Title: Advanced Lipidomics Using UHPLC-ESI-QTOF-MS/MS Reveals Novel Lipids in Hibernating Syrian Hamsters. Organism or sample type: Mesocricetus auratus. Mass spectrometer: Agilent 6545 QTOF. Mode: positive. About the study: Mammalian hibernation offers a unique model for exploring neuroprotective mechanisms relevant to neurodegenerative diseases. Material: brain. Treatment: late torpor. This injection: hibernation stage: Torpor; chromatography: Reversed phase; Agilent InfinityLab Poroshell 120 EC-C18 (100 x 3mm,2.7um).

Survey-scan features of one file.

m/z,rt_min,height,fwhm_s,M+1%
1550.133,9.48,2.4e3,14,108
1199.830,9.48,2.0e3,15,79
835.669,9.48,1.8e3,8,38
1235.335,9.48,1.5e3,12,134
1595.106,9.48,1.0e3,14,-
1551.622,9.48,8.6e2,8,127
1182.352,9.48,8.5e2,8,115
1191.334,9.48,7.7e2,7,139
822.560,9.50,4.5e3,18,58
877.663,9.50,3.8e3,15,52
1572.117,9.50,1.7e3,14,-
1558.121,9.50,1.2e3,11,77
1188.334,9.50,1.2e3,15,100
771.576,9.51,3.9e3,15,94
962.566,9.51,1.9e3,20,50
880.552,9.51,1.8e3,17,65
692.522,9.51,1.8e3,14,46
892.569,9.51,1.2e3,22,-
824.071,9.51,9.0e2,14,-
883.521,9.51,8.1e2,29,-
765.598,9.53,3.9e3,14,-
803.562,9.53,2.5e3,15,78
929.530,9.53,1.6e3,21,-
1199.329,9.53,1.3e3,16,-
1528.130,9.53,9.2e2,9,122
1212.347,9.53,7.3e2,13,86
876.541,9.55,3.9e3,17,98
757.621,9.55,3.6e3,15,77
906.536,9.55,9.2e2,25,-
824.556,9.56,4.8e3,28,-
946.571,9.56,2.0e3,21,60
889.566,9.56,1.9e3,21,-
860.616,9.56,1.7e3,13,53
904.556,9.56,7.9e2,21,-
1350.807,9.56,7.8e2,12,-
840.526,9.58,4.3e3,21,-
928.526,9.58,2.9e3,22,-
970.515,9.58,2.5e3,22,69
788.555,9.58,1.4e3,10,54
918.044,9.58,8.4e2,17,64
949.547,9.58,7.5e2,19,-
1546.166,9.60,2.1e3,19,-
860.537,9.60,1.0e3,36,50
817.576,9.61,2.2e3,37,-
825.559,9.61,2.2e3,30,-
835.528,9.61,1.3e3,38,-
766.575,9.61,1.1e3,10,-
802.570,9.61,8.0e2,14,-
685.436,9.63,4.9e3,11,48
680.480,9.63,4.7e3,13,54
746.568,9.63,2.1e3,15,48
759.523,9.63,1.5e3,15,-
774.542,9.63,1.2e3,19,-
708.511,9.63,1.1e3,12,63
1552.130,9.65,4.4e3,9,90
737.539,9.65,3.0e3,14,53
1547.179,9.65,1.8e3,13,58
1574.113,9.65,1.3e3,11,90
810.045,9.65,1.1e3,8,-
701.409,9.65,1.0e3,12,54
620.575,9.65,8.4e2,12,-
804.622,9.66,4.2e3,11,49
796.077,9.66,1.4e3,12,105
570.545,9.66,1.1e3,14,-
1596.095,9.66,1.1e3,10,119
1584.099,9.68,1.5e3,10,103
921.496,9.68,8.9e2,9,-
879.511,9.68,7.4e2,13,-
816.573,9.70,4.1e3,14,-
918.522,9.70,2.9e3,9,48
1024.465,9.70,1.4e3,13,51
830.510,9.70,1.3e3,10,49
1578.145,9.70,7.9e2,10,122
1606.081,9.70,7.8e2,6,84
746.614,9.71,3.2e3,12,75
783.652,9.71,3.2e3,8,34
804.665,9.71,3.0e3,9,52
429.375,9.71,1.3e3,20,-
944.515,9.71,1.1e3,11,51
876.511,9.71,1.1e3,8,-
934.508,9.71,8.1e2,12,59
800.661,9.73,4.5e3,12,63
823.647,9.73,1.7e3,12,40
916.580,9.73,1.2e3,15,53
741.600,9.73,1.1e3,22,60
894.562,9.73,8.6e2,13,-
826.560,9.73,8.3e2,35,-
423.336,9.75,3.9e3,15,26
437.352,9.75,1.8e3,16,-
924.581,9.75,1.6e3,12,65
878.507,9.75,1.5e3,12,-
727.584,9.75,8.0e2,15,-
395.305,9.76,5.5e3,15,22
409.320,9.76,4.4e3,15,28
443.305,9.76,3.8e3,15,-
457.321,9.76,2.7e3,15,-
888.623,9.76,8.4e2,10,72
1510.082,9.76,8.0e2,11,88
515.347,9.76,7.5e2,15,-
950.597,9.78,4.0e3,11,61
429.289,9.78,4.0e3,14,26
844.505,9.78,1.6e3,15,-
893.560,9.78,1.3e3,15,-
711.539,9.78,1.1e3,9,-
562.517,9.78,9.8e2,8,-
598.588,9.80,3.3e3,9,46
733.595,9.80,1.6e3,10,-
1032.599,9.80,1.0e3,12,60
540.533,9.81,1.3e3,11,-
848.561,9.81,8.0e2,14,73
812.670,9.83,2.9e3,11,44
845.508,9.83,1.0e3,11,-
178.125,9.83,9.3e2,22,-
830.639,9.83,9.2e2,14,51
804.490,9.83,8.4e2,12,-
818.580,9.85,1.1e3,16,-
950.449,9.85,8.9e2,11,56
914.585,9.88,1.2e3,11,73
754.617,9.88,8.7e2,29,-
745.620,9.89,8.0e2,9,-
857.508,9.93,8.5e2,42,-
740.604,9.94,1.1e3,14,-
226.134,9.94,8.7e2,101,-
780.595,9.96,2.9e3,12,59
750.543,9.96,2.1e3,13,60
726.542,9.99,1.8e3,13,49
758.614,9.99,1.8e3,12,51
130.086,9.99,8.9e2,12,-
550.628,10.01,3.3e3,19,45
534.442,10.01,1.6e3,25,40
595.588,10.03,3.8e3,24,41
755.607,10.04,3.9e3,21,44
553.369,10.04,9.9e2,25,-
976.465,10.06,8.7e2,13,69
538.538,10.06,8.5e2,20,-
129.109,10.06,7.6e2,82,-
836.616,10.08,3.6e3,17,63
788.517,10.09,6.1e3,13,44
870.520,10.09,1.4e3,14,47
830.506,10.09,8.7e2,14,59
236.128,10.11,8.9e2,109,-
537.535,10.13,1.4e3,27,-
762.643,10.13,8.3e2,9,-
802.607,10.14,5.9e3,11,47
806.639,10.16,2.4e3,50,52
773.625,10.16,1.8e3,13,-
895.524,10.16,1.5e3,15,-
737.552,10.16,1.5e3,12,-
738.546,10.16,1.5e3,12,50
1001.468,10.16,1.0e3,12,-
894.668,10.16,8.4e2,12,-
1512.097,10.16,7.5e2,8,76
574.515,10.18,3.4e3,10,41
880.651,10.18,8.5e2,12,-
102.092,10.18,7.8e2,50,-
799.627,10.18,7.6e2,11,-
770.630,10.18,7.5e2,17,-
395.305,10.19,6.1e3,12,27
443.305,10.19,4.3e3,11,30
423.336,10.19,4.2e3,12,22
429.289,10.19,4.1e3,12,27
552.535,10.19,3.2e3,11,31
777.646,10.19,2.6e3,13,53
534.524,10.19,2.1e3,11,43
854.506,10.19,1.7e3,14,49
415.274,10.19,1.4e3,13,-
794.612,10.19,1.4e3,22,49
1536.096,10.19,1.3e3,8,89
852.510,10.19,1.1e3,13,54
920.515,10.19,1.0e3,16,62
897.496,10.19,9.3e2,13,54
910.508,10.19,8.9e2,14,49
808.660,10.19,7.9e2,14,-
806.507,10.19,7.8e2,11,68
409.321,10.21,5.4e3,12,27
784.665,10.21,3.4e3,11,50
457.321,10.21,3.0e3,12,31
437.352,10.21,2.0e3,12,-
1000.465,10.21,1.7e3,14,-
858.667,10.21,7.4e2,11,-
254.138,10.21,7.4e2,84,-
894.520,10.23,2.6e3,13,-
772.626,10.23,9.6e2,22,-
766.655,10.23,9.2e2,11,74
890.638,10.24,6.1e3,13,52
599.460,10.24,1.4e3,24,-
178.127,10.24,1.0e3,26,-
515.346,10.24,9.8e2,17,-
908.585,10.24,8.7e2,13,-
864.623,10.24,8.6e2,13,-
826.673,10.24,7.4e2,10,-
792.671,10.26,5.9e3,12,53
1016.604,10.26,1.6e3,13,58
498.487,10.26,1.0e3,12,40
872.628,10.26,8.7e2,10,58
1122.550,10.26,7.6e2,13,-
228.179,10.28,7.9e2,106,-
624.603,10.29,1.7e3,20,42
752.559,10.29,1.2e3,18,-
767.605,10.34,8.6e2,18,-
